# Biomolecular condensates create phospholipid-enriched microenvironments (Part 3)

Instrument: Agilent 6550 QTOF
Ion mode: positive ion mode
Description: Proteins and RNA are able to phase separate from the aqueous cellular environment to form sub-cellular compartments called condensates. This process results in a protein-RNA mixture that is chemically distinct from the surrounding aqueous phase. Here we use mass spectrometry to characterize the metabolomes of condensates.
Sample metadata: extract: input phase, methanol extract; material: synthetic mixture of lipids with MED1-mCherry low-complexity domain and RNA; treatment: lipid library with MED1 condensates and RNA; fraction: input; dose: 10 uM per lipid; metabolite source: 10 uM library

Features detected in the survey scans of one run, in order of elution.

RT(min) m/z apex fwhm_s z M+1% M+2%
2.07 252.116 1.2e4 21 - - -
2.07 367.989 1.2e4 34 - - -
2.07 427.373 9.7e3 10 - - -
2.07 358.292 9.7e3 7 - - -
2.07 201.074 9.1e3 11 - - -
2.07 247.111 8.4e3 6 - - -
2.07 163.107 8.1e3 16 - - -
2.07 298.273 8.0e3 11 - - -
2.07 660.489 7.6e3 7 - - -
2.07 397.330 7.0e3 5 - - -
2.08 114.088 2.5e4 17 - - -
2.08 230.171 2.4e4 24 - - -
2.08 341.303 2.1e4 47 - - -
2.08 355.321 1.6e4 29 - - -
2.08 346.007 1.5e4 32 - - -
2.08 222.148 1.4e4 20 - - -
2.08 278.176 1.3e4 22 - - -
2.08 383.350 1.3e4 36 - - -
2.08 354.283 1.3e4 35 - - -
2.08 286.236 1.2e4 30 - - -
2.08 218.104 1.2e4 20 - - -
2.08 372.313 1.2e4 28 - - -
2.08 309.277 1.1e4 35 - - -
2.08 357.292 1.0e4 26 - - -
2.08 358.297 9.8e3 39 - - -
2.08 323.292 9.2e3 31 - - -
2.08 399.344 9.2e3 23 - - -
2.08 388.305 8.0e3 34 - - -
2.08 832.635 7.2e3 4 - - -
2.08 902.394 6.9e3 14 - - -
2.08 439.412 6.7e3 10 - - -
2.10 212.161 2.8e4 24 - - -
2.10 355.318 1.7e4 37 - - -
2.10 206.097 1.5e4 8 - - -
2.10 347.202 1.1e4 23 - - -
2.10 112.891 9.1e3 6 - - -
2.10 615.485 8.9e3 11 - - -
2.10 604.470 8.1e3 30 - - -
2.10 383.256 7.4e3 24 - - -
2.10 395.386 7.2e3 23 - - -
2.10 824.617 6.7e3 7 - - -
2.12 934.640 1.7e4 44 - - -
2.12 115.071 1.2e4 13 - - -
2.12 166.091 9.7e3 11 - - -
2.13 187.095 2.0e4 28 - - -
2.13 287.122 1.5e4 13 - - -
2.13 247.155 1.2e4 18 - - -
2.13 732.545 8.1e3 7 - - -
2.13 676.469 7.6e3 28 - - -
2.13 808.622 7.5e3 22 - - -
2.13 728.587 7.0e3 6 - - -
2.13 253.107 6.8e3 14 - - -
2.15 221.081 4.3e4 15 - - -
2.15 146.079 2.1e4 12 - - -
2.15 263.224 1.5e4 8 - - -
2.15 249.183 1.5e4 20 - - -
2.15 215.125 1.4e4 20 - - -
2.15 569.434 1.1e4 23 - - -
2.15 221.170 9.9e3 8 - - -
2.15 203.073 9.6e3 11 - - -
2.15 287.189 9.5e3 11 - - -
2.15 414.284 9.3e3 37 - - -
2.15 269.974 7.5e3 16 - - -
2.15 247.115 7.3e3 4 - - -
2.17 262.173 2.2e4 4 - - -
2.17 255.230 2.0e4 22 - - -
2.17 187.092 2.0e4 23 - - -
2.17 213.183 1.7e4 21 - - -
2.17 140.010 1.6e4 12 - - -
2.17 904.693 1.2e4 15 - - -
2.17 243.122 1.1e4 26 - - -
2.17 329.270 1.0e4 19 - - -
2.17 678.477 9.4e3 18 - - -
2.17 659.511 8.7e3 20 - - -
2.17 195.100 8.4e3 12 - - -
2.17 252.154 7.3e3 6 - - -
2.17 85.026 6.9e3 11 - - -
2.18 241.214 1.8e4 21 - - -
2.18 140.011 1.6e4 13 - - -
2.18 129.064 1.5e4 22 - - -
2.18 327.253 1.3e4 25 - - -
2.18 296.104 1.3e4 21 - - -
2.18 199.168 1.2e4 20 - - -
2.18 600.466 1.2e4 29 - - -
2.18 176.090 1.1e4 14 - - -
2.18 112.894 9.8e3 16 - - -
2.18 369.251 9.7e3 33 - - -
2.18 171.100 7.4e3 13 - - -
2.18 137.058 6.0e3 13 - - -
2.20 276.194 3.5e4 26 - - -
2.20 89.033 2.2e4 36 - - -
2.20 280.099 1.8e4 24 - - -
2.20 572.436 1.0e4 24 - - -
2.20 230.115 8.9e3 6 - - -
2.20 335.228 8.4e3 17 - - -
2.20 393.055 6.6e3 8 - - -
2.21 230.174 2.2e4 19 - - -
2.21 224.162 2.0e4 30 - - -
2.21 202.106 1.1e4 25 - - -
2.21 221.172 9.9e3 18 - - -
2.21 235.167 8.9e3 14 - - -
2.21 139.074 8.6e3 18 - - -
2.21 216.124 8.1e3 13 - - -
2.21 438.379 5.6e3 9 - - -
2.23 158.080 2.5e4 17 - - -
2.23 249.098 1.6e4 17 - - -
2.23 249.220 9.7e3 12 - - -
2.23 284.136 9.6e3 6 - - -
2.23 123.115 8.0e3 17 - - -
2.23 417.959 7.7e3 17 - - -
2.23 289.245 6.9e3 13 - - -
2.25 89.069 1.1e4 14 - - -
2.25 206.140 1.1e4 7 - - -
2.25 191.099 7.6e3 15 - - -
2.25 278.125 7.5e3 15 - - -
2.25 360.093 6.7e3 9 - - -
2.25 101.058 6.5e3 8 - - -
2.27 462.226 1.7e4 18 - - -
2.27 228.134 8.1e3 7 - - -
2.28 172.095 3.5e4 16 - - -
2.28 152.104 9.9e3 15 - - -
2.28 64.013 8.8e3 32 - - -
2.28 397.367 8.1e3 7 - - -
2.28 295.971 7.1e3 10 - - -
2.30 122.095 2.1e4 36 - - -
2.30 313.982 1.6e4 11 - - -
2.30 263.229 1.5e4 9 - - -
2.30 188.090 1.4e4 18 - - -
2.30 292.135 1.3e4 23 - - -
2.30 644.493 9.8e3 23 - - -
2.30 772.612 9.4e3 15 - - -
2.30 262.131 9.2e3 16 - - -
2.30 373.948 7.8e3 13 - - -
2.30 100.074 6.7e3 10 - - -
2.30 252.157 5.5e3 6 - - -
2.31 522.595 1.6e4 8 - - -
2.31 195.131 1.4e4 18 - - -
2.31 790.587 1.4e4 25 1 49 -
2.31 197.152 8.9e3 17 - - -
2.31 290.162 5.5e3 6 - - -
2.31 190.103 5.3e3 8 - - -
2.33 222.145 2.3e4 16 - - -
2.33 494.564 2.0e4 8 - - -
2.33 224.126 1.5e4 36 - - -
2.33 550.626 1.4e4 7 - - -
2.33 374.376 1.3e4 13 - - -
2.33 171.064 1.1e4 26 - - -
2.33 268.013 8.2e3 23 - - -
2.33 446.232 7.7e3 5 - - -
2.35 288.179 2.2e4 9 - - -
2.35 241.145 9.2e3 17 - - -
2.35 430.439 5.7e3 6 - - -
2.36 234.184 2.6e4 10 - - -
2.36 346.345 2.2e4 14 - - -
2.36 344.319 1.6e4 6 - - -
2.36 466.532 1.5e4 7 - - -
2.36 538.444 1.4e4 6 - - -
2.36 305.301 1.4e4 10 - - -
2.36 35.058 1.3e4 28 - - -
2.36 438.502 1.1e4 6 - - -
2.36 722.506 9.6e3 32 - - -
2.36 458.470 6.7e3 4 - - -
2.38 131.068 1.9e4 10 - - -
2.38 362.304 1.0e4 9 - - -
2.38 245.137 9.1e3 22 - - -
2.38 536.575 9.1e3 5 - - -
2.38 402.408 8.5e3 11 - - -
2.38 231.121 7.8e3 21 - - -
2.38 468.474 7.1e3 18 - - -
2.38 390.335 6.5e3 5 - - -
2.40 88.038 2.6e4 7 - - -
2.40 512.503 2.0e4 6 - - -
2.40 559.519 1.5e4 7 - - -
2.40 215.091 1.5e4 24 - - -
2.40 348.293 1.3e4 4 - - -
2.40 508.544 1.2e4 6 - - -
2.40 382.439 9.7e3 6 - - -
2.40 388.393 9.2e3 15 - - -
2.40 113.058 9.1e3 26 - - -
2.40 230.116 8.8e3 5 - - -
2.40 205.106 8.8e3 14 - - -
2.40 703.539 7.8e3 19 - - -
2.40 281.199 7.8e3 9 - - -
2.40 374.340 7.3e3 8 - - -
2.40 236.097 6.8e3 12 - - -
2.40 272.225 6.8e3 5 - - -
2.40 268.169 6.7e3 5 - - -
2.40 496.503 6.5e3 19 - - -
2.40 175.071 6.4e3 11 - - -
2.41 531.488 4.6e4 7 1 37 -
2.41 517.472 4.6e4 7 1 40 -
2.41 196.168 4.5e4 14 1 20 -
2.41 220.168 4.4e4 27 - - -
2.41 318.314 3.8e4 13 - - -
2.41 452.482 3.1e4 5 - - -
2.41 208.133 2.8e4 21 - - -
2.41 519.487 2.8e4 6 1 39 -
2.41 480.513 2.2e4 5 - - -
2.41 240.145 2.2e4 15 - - -
2.41 245.099 2.2e4 14 - - -
2.41 545.503 2.2e4 5 1 42 -
2.41 505.471 2.0e4 6 - - -
2.41 195.136 1.4e4 7 - - -
2.41 346.310 1.4e4 8 - - -
2.41 533.502 1.4e4 6 - - -
2.41 547.518 1.3e4 5 - - -
2.41 216.158 1.2e4 23 - - -
2.41 376.341 1.2e4 26 - - -
2.41 314.274 1.1e4 11 - - -
2.41 308.186 1.1e4 19 - - -
2.41 344.327 1.0e4 4 - - -
2.41 334.309 1.0e4 10 - - -
2.41 515.456 9.5e3 5 - - -
2.41 232.118 8.2e3 15 - - -
2.41 393.056 8.1e3 6 - - -
2.41 337.318 6.7e3 8 - - -
2.41 230.139 6.6e3 6 - - -
2.41 201.087 6.3e3 9 - - -
2.41 155.086 6.1e3 8 - - -
2.41 252.159 5.8e3 13 - - -
2.41 275.255 5.7e3 11 - - -
2.41 471.034 5.5e3 4 - - -
2.43 424.450 3.8e4 5 1 35 -
2.43 318.279 2.2e4 8 - - -
2.43 260.235 1.9e4 12 - - -
2.43 334.273 1.5e4 8 - - -
2.43 229.105 1.4e4 37 - - -
2.43 206.151 1.3e4 10 - - -
2.43 306.278 1.2e4 12 - - -
2.43 330.311 9.1e3 5 - - -
2.43 385.328 8.4e3 10 - - -
2.43 362.341 7.5e3 4 - - -
2.43 346.266 7.4e3 4 - - -
2.43 384.381 6.7e3 9 - - -
2.43 327.078 6.5e3 9 - - -
2.43 412.412 6.3e3 13 - - -
2.43 688.520 6.1e3 17 - - -
2.43 193.086 6.0e3 6 - - -
2.45 206.102 2.7e4 16 - - -
2.45 320.257 1.9e4 9 - - -
2.45 264.232 1.9e4 9 - - -
2.45 359.314 1.6e4 35 - - -
2.45 278.248 1.5e4 10 - - -
2.45 307.299 1.4e4 26 - - -
2.45 292.266 1.3e4 13 - - -
2.45 336.325 1.2e4 11 - - -
2.45 318.085 1.0e4 37 - - -
2.45 302.281 9.4e3 13 - - -
2.45 356.350 9.1e3 8 - - -
2.45 308.290 8.2e3 6 - - -
2.45 317.291 8.2e3 4 - - -
2.45 207.101 8.1e3 22 - - -
2.45 71.035 7.6e3 24 - - -
2.45 328.288 7.5e3 12 - - -
2.45 123.044 5.9e3 7 - - -
2.46 298.345 4.1e4 5 - - -
2.46 246.207 3.8e4 5 - - -
2.46 298.309 3.1e4 6 1 22 -
2.46 304.263 2.6e4 9 - - -
2.46 306.242 2.2e4 9 - - -
2.46 288.265 1.9e4 10 - - -
2.46 326.340 1.4e4 7 - - -
2.46 411.045 1.4e4 4 - - -
2.46 366.372 1.3e4 7 - - -
2.46 331.283 1.3e4 33 - - -
2.46 382.366 6.6e3 4 - - -
2.46 374.293 6.6e3 10 - - -
2.48 270.278 3.6e4 6 - - -
2.48 236.200 3.2e4 7 - - -
2.48 290.248 3.0e4 7 - - -
2.48 255.278 2.9e4 4 - - -
2.48 310.310 1.9e4 4 - - -
2.48 247.168 1.4e4 5 - - -
2.48 522.251 1.2e4 5 - - -
2.48 191.104 1.1e4 8 - - -
2.48 342.334 9.2e3 7 - - -
2.48 286.245 8.8e3 4 - - -
2.48 135.010 8.4e3 7 - - -
2.48 326.304 7.8e3 6 - - -
2.48 354.336 7.6e3 9 - - -
2.48 334.235 7.5e3 6 - - -
2.48 296.258 5.8e3 5 - - -
2.48 210.077 5.0e3 4 - - -
2.50 276.231 3.4e4 7 - - -
2.50 468.442 2.6e4 5 - - -
2.50 276.160 2.0e4 4 - - -
2.50 282.278 1.7e4 7 - - -
2.50 611.334 1.4e4 6 - - -
2.50 256.203 1.4e4 9 - - -
2.50 298.275 1.2e4 11 - - -
2.50 270.218 1.1e4 9 - - -
2.50 372.345 1.0e4 4 - - -
2.50 248.165 9.5e3 9 - - -
2.50 300.288 9.1e3 5 - - -
2.50 948.719 8.9e3 10 - - -
2.50 268.263 8.6e3 4 - - -
2.50 289.252 8.3e3 12 - - -
2.50 302.238 6.4e3 11 - - -
2.50 308.220 5.8e3 5 - - -
2.51 258.241 4.2e4 4 - - -
2.51 250.215 3.2e4 7 - - -
2.51 233.190 3.2e4 4 - - -
2.51 194.154 2.8e4 7 - - -
2.51 222.185 2.7e4 7 - - -
2.51 354.052 2.4e4 5 - - -
2.51 358.368 2.1e4 4 - - -
2.51 263.236 1.8e4 5 - - -
2.51 260.199 1.5e4 4 - - -
2.51 252.235 1.3e4 10 - - -
2.51 254.247 1.1e4 4 - - -
2.51 595.337 1.1e4 4 - - -
2.51 85.010 1.1e4 4 - - -
2.51 270.242 1.1e4 4 - - -
2.51 612.335 8.8e3 4 - - -
2.51 816.640 8.4e3 18 - - -
2.53 178.158 4.6e4 7 - - -
2.53 264.195 4.3e4 8 - - -
2.53 163.075 3.9e4 5 - - -
2.53 404.242 3.1e4 4 1 32 -
2.53 250.179 3.0e4 11 - - -
2.53 222.148 2.3e4 9 - - -
2.53 180.138 1.9e4 12 - - -
2.53 318.299 1.8e4 4 - - -
2.53 272.257 1.8e4 4 - - -
2.53 232.203 1.5e4 10 - - -
2.53 238.216 1.4e4 4 - - -
2.53 420.240 1.4e4 4 - - -
2.53 261.232 1.2e4 7 - - -
2.53 609.352 1.2e4 4 - - -
2.53 218.189 1.1e4 10 - - -
2.53 189.110 8.0e3 10 - - -
2.55 210.186 3.6e4 4 - - -
2.55 230.247 3.5e4 3 - - -
2.55 242.177 3.3e4 6 - - -
2.55 248.200 3.3e4 7 - - -
2.55 302.305 3.1e4 4 - - -
2.55 164.143 3.0e4 9 - - -
2.55 231.185 2.6e4 4 - - -
2.55 166.121 2.3e4 9 - - -
2.55 263.211 2.1e4 6 - - -
2.55 348.043 1.7e4 8 - - -
2.55 226.215 1.5e4 4 - - -
2.55 418.259 1.5e4 4 - - -
2.55 291.171 9.4e3 5 - - -
2.55 252.195 7.0e3 5 - - -
2.56 200.200 3.2e4 4 - - -
2.56 254.087 1.8e4 8 - - -
2.56 369.218 1.7e4 4 - - -
2.56 471.306 1.3e4 6 - - -
2.58 213.196 3.6e4 4 - - -
2.58 236.164 3.3e4 22 - - -
2.58 157.170 2.6e4 4 - - -
2.58 152.107 2.6e4 6 - - -
2.58 258.150 2.5e4 4 - - -
2.58 234.186 2.5e4 6 - - -
2.58 147.079 2.4e4 11 - - -
2.58 250.094 1.8e4 9 - - -
2.58 182.067 1.6e4 7 - - -
2.60 238.180 3.9e4 9 - - -
2.60 352.213 1.5e4 4 - - -
2.61 150.128 2.0e4 8 - - -
2.61 313.192 1.5e4 6 - - -
2.61 270.171 1.4e4 11 - - -
2.61 162.127 9.9e3 8 - - -
2.63 327.206 3.9e4 6 - - -
2.63 328.212 2.1e4 10 - - -
2.63 234.147 1.8e4 11 - - -
2.63 416.221 1.4e4 4 - - -
2.65 740.543 3.0e4 10 1 39 -
2.65 87.025 1.8e4 8 - - -
2.65 187.009 1.7e4 4 - - -
2.65 184.132 1.3e4 4 - - -
2.65 298.113 1.2e4 36 - - -
2.65 267.229 9.0e3 4 - - -
2.65 166.104 7.9e3 4 - - -
2.65 280.102 7.5e3 4 - - -
2.65 775.592 7.0e3 4 - - -
2.66 151.097 3.9e4 24 - - -
2.66 276.194 3.4e4 5 - - -
2.66 124.075 3.2e4 4 - - -
2.66 136.111 3.0e4 5 - - -
2.66 288.178 1.9e4 4 - - -
2.66 168.122 1.5e4 13 - - -
2.66 341.195 1.4e4 7 - - -
2.66 206.153 1.3e4 10 - - -
2.66 314.273 9.9e3 4 - - -
2.66 243.121 8.8e3 4 - - -
2.66 121.050 8.4e3 4 - - -
2.66 161.095 7.8e3 4 - - -
2.68 168.011 3.7e4 11 - - -
2.68 172.097 1.8e4 7 - - -
2.68 308.185 1.8e4 5 - - -
2.68 210.114 1.6e4 36 - - -
2.68 227.168 1.2e4 4 - - -
2.68 327.253 1.1e4 4 - - -
2.68 585.429 1.0e4 5 - - -
2.68 98.983 9.8e3 4 - - -
2.68 229.103 9.3e3 4 - - -
2.68 239.199 7.1e3 4 - - -
2.68 356.316 7.0e3 4 - - -
